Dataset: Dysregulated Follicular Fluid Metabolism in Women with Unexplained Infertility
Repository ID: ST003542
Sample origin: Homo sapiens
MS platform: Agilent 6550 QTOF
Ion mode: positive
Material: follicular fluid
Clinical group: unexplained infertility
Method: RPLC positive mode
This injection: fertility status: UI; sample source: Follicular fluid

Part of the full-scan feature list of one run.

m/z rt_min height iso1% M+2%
127.022 1.01 4.1e5 - -
185.063 1.01 4.1e5 - -
142.999 1.01 3.7e5 - -
107.042 1.01 2.8e5 - -
129.992 1.01 2.2e5 - -
175.034 1.01 1.1e5 - -
136.062 1.01 1.1e5 - -
201.040 1.01 1.1e5 - -
172.055 1.01 9.7e4 - -
186.064 1.01 9.7e4 - -
128.022 1.01 8.5e4 - -
127.555 1.01 8.0e4 - -
129.020 1.01 7.1e4 - -
188.033 1.01 7.0e4 - -
168.048 1.01 6.4e4 - -
115.005 1.01 6.1e4 - -
107.543 1.01 4.3e4 - -
119.047 1.01 3.4e4 - -
128.073 1.01 3.3e4 - -
113.962 1.01 3.2e4 - -
130.977 1.01 2.8e4 - -
176.034 1.01 2.5e4 - -
184.025 1.01 2.4e4 - -
203.050 1.09 6.9e5 - -
131.116 1.09 2.7e5 - -
135.000 1.15 6.0e4 - -
189.071 1.15 1.9e4 - -
114.065 1.22 1.9e6 4 6
261.084 1.22 1.3e5 9 4
283.066 1.22 1.1e5 9 5
150.110 1.22 4.9e4 6 -
227.122 1.22 3.7e4 - -
130.048 1.22 2.1e4 12 -
175.116 1.22 1.9e4 - -
239.102 1.28 1.6e5 9 -
158.061 1.28 6.5e4 - -
132.100 1.28 6.1e4 6 -
175.087 1.28 4.9e4 10 -
208.151 1.28 4.6e4 12 -
132.075 1.28 4.3e4 5 -
160.034 1.28 3.2e4 - -
103.053 1.28 2.6e4 - -
210.047 1.28 2.5e4 - -
176.063 1.28 1.8e4 - -
293.240 1.37 2.5e5 14 1
120.079 1.37 2.2e5 9 -
166.083 1.37 1.0e5 10 -
188.067 1.37 6.5e4 - -
160.131 1.37 4.5e4 9 -
158.151 1.43 1.4e5 - -
123.053 1.43 7.5e4 7 -
142.999 1.43 3.5e4 - -
160.094 1.43 2.7e4 8 -
162.110 1.48 8.2e5 7 1
153.064 1.48 3.5e4 8 -
207.146 1.48 2.6e4 - -
129.992 1.48 2.4e4 - -
102.090 1.54 3.2e4 7 -
187.104 1.54 2.7e4 - -
135.045 1.54 2.2e4 - -
173.076 1.54 1.8e4 8 -
120.042 1.60 8.3e4 - -
138.052 1.60 6.6e4 8 -
113.105 1.60 5.8e4 - -
169.094 1.66 3.0e4 - -
104.106 1.73 1.2e6 5 -
118.085 1.86 1.6e6 5 -
258.107 2.04 1.9e5 9 2
130.084 2.04 5.6e4 9 -
187.141 2.11 4.7e4 10 -
146.115 2.17 1.8e4 10 -
153.063 2.31 4.2e4 - -
183.110 2.31 3.1e4 10 -
154.048 2.31 2.1e4 9 -
136.062 2.31 1.8e4 - -
107.042 2.40 3.4e4 - -
136.037 2.40 2.4e4 - -
204.120 2.46 5.1e5 9 1
197.125 2.54 3.8e4 11 -
207.146 2.54 2.5e4 - -
195.111 3.04 2.9e4 13 -
217.101 3.08 4.6e4 8 -
144.099 3.18 1.6e5 7 -
302.192 3.23 2.8e4 19 3
202.177 3.26 3.1e6 10 1
102.090 3.26 5.2e4 6 -
188.068 3.62 4.3e5 10 1
247.141 3.62 3.7e5 13 -
118.063 3.62 6.7e4 9 -
144.078 3.62 5.9e4 10 -
146.058 3.62 4.4e4 11 -
218.135 3.97 3.8e4 13 -
100.074 4.02 8.6e5 5 -
171.146 4.02 5.4e4 10 -
198.146 4.11 1.1e5 12 -
211.140 4.11 3.9e4 11 -
184.130 4.11 2.4e4 13 -
231.117 4.15 8.4e4 11 2
208.130 4.22 6.0e6 13 1
156.100 4.22 2.2e6 8 1
318.142 4.22 4.0e5 13 2
635.279 4.22 3.4e5 27 5
259.069 4.22 2.8e5 11 2
760.142 4.22 1.4e5 27 65
340.124 4.22 9.4e4 15 2
180.099 4.22 7.0e4 12 -
646.263 4.22 3.2e4 72 -
138.052 4.22 3.1e4 10 -
974.383 4.22 3.0e4 63 -
362.105 4.22 2.4e4 17 -
166.083 4.22 2.4e4 - -
657.258 4.22 2.3e4 32 -
177.088 4.22 2.2e4 - -
230.111 4.22 2.0e4 - -
851.209 4.22 2.0e4 39 18
179.092 4.22 1.9e4 - -
229.151 4.29 1.4e5 12 -
346.218 4.40 1.5e5 16 -
227.172 4.40 1.4e5 13 -
245.096 4.40 3.5e4 12 5
261.127 4.47 1.4e5 10 2
239.145 4.47 4.6e4 11 -
281.101 4.53 6.0e4 14 31
232.151 4.58 3.7e4 14 -
235.177 4.65 6.1e6 14 1
272.182 4.65 1.1e5 15 -
245.132 4.65 9.0e4 10 -
254.090 4.65 2.9e4 13 35
114.090 4.71 1.4e6 6 -
158.115 4.78 6.9e5 7 -
224.080 4.78 2.4e5 12 30
207.054 4.78 1.7e5 12 26
125.013 4.78 1.7e5 7 28
363.212 4.78 1.5e5 20 -
259.111 4.78 6.2e4 11 -
179.060 4.78 3.8e4 13 27
275.143 4.83 1.3e5 11 3
189.099 4.83 5.0e4 14 -
247.206 4.83 4.2e4 - -
446.232 4.83 3.0e4 26 -
253.161 4.83 2.5e4 17 -
172.166 4.89 2.0e4 10 -
102.126 4.95 5.8e4 7 -
241.151 4.95 5.5e4 12 3
259.148 4.95 3.3e4 14 -
289.122 4.95 3.2e4 16 8
159.077 4.95 2.1e4 13 -
257.053 4.95 2.0e4 12 -
185.126 5.02 7.0e5 10 -
126.089 5.02 3.7e5 6 -
305.153 5.02 1.7e5 13 -
125.105 5.02 9.4e4 - -
283.171 5.02 8.6e4 17 -
207.107 5.02 5.1e4 - -
300.198 5.02 4.1e4 - -
246.166 5.02 3.7e4 15 -
143.115 5.02 2.9e4 - -
287.171 5.02 2.9e4 - -
273.126 5.02 2.8e4 13 -
244.187 5.07 4.7e4 15 -
236.138 5.07 4.2e4 21 33
227.172 5.07 2.8e4 - -
316.208 5.13 1.3e6 16 2
246.203 5.13 3.9e5 - -
289.158 5.13 1.3e5 12 -
314.155 5.13 5.9e4 17 -
143.050 5.13 2.8e4 - -
267.176 5.13 2.5e4 - -
217.167 5.19 9.7e4 15 -
303.137 5.19 5.4e4 14 -
361.196 5.19 5.2e4 25 -
158.151 5.19 2.1e4 12 -
170.115 5.25 4.3e5 8 -
273.164 5.25 2.1e5 12 -
221.167 5.25 1.5e5 25 -
441.326 5.25 8.2e4 25 4
130.157 5.25 8.0e4 8 -
255.155 5.25 4.0e4 16 -
251.181 5.25 2.6e4 - -
195.134 5.25 2.2e4 17 -
258.166 5.25 2.2e4 - -
111.078 5.25 2.1e4 - -
416.223 5.31 3.8e5 19 -
319.168 5.31 7.3e4 13 -
123.078 5.31 3.3e4 - -
297.186 5.31 2.5e4 - -
388.264 5.31 2.3e4 22 -
314.213 5.31 1.9e4 - -
303.174 5.36 5.9e4 15 -
333.099 5.36 2.8e4 21 -
226.177 5.36 2.7e4 - -
246.145 5.36 2.6e4 - -
117.068 5.36 2.2e4 - -
111.042 5.41 1.2e5 8 -
304.207 5.41 4.2e4 35 8
317.154 5.41 3.7e4 16 -
194.114 5.41 2.9e4 - -
167.104 5.41 2.4e4 12 -
259.161 5.41 2.2e4 - -
149.093 5.41 2.2e4 12 -
